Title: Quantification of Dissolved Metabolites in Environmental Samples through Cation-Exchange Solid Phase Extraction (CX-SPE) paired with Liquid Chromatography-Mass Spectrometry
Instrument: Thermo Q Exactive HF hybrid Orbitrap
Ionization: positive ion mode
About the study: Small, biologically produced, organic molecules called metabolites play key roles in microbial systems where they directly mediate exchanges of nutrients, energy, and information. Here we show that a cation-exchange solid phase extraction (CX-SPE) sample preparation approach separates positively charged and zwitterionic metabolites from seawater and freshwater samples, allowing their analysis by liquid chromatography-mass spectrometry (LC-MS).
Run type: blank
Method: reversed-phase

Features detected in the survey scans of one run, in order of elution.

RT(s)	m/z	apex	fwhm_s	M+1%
55	137.071	2.0e5	2	-
55	223.999	1.9e5	2	-
55	466.023	1.9e5	2	-
55	115.047	1.8e5	1	-
55	438.051	1.8e5	1	-
55	113.035	1.5e5	2	-
55	379.016	1.4e5	2	-
55	643.044	1.4e5	2	-
55	354.992	1.3e5	2	-
55	443.006	1.3e5	1	-
55	144.066	1.3e5	2	-
55	194.081	1.2e5	3	-
55	190.107	1.1e5	3	-
55	99.008	1.0e5	2	-
55	321.503	9.4e4	1	-
55	347.066	9.0e4	2	-
55	162.076	8.7e4	3	-
55	119.061	7.9e4	2	-
55	397.024	4.1e5	2	-
55	139.538	3.8e5	2	-
55	127.526	3.4e5	2	-
55	478.050	3.4e5	2	-
55	155.082	3.1e5	2	-
55	396.018	2.9e5	2	-
55	115.038	2.5e5	1	-
55	214.025	2.3e5	2	-
55	144.102	2.1e5	3	-
55	223.010	2.1e5	2	-
55	444.068	1.8e5	2	-
55	477.043	1.8e5	1	-
55	121.040	1.6e5	2	-
55	125.060	1.6e5	4	-
55	164.034	1.4e5	2	-
55	208.061	1.4e5	3	-
55	324.050	1.3e5	3	-
55	187.108	1.2e5	3	-
55	119.024	1.2e5	2	-
55	216.123	1.2e5	2	-
55	213.281	9.6e4	20	-
55	399.017	9.6e4	2	-
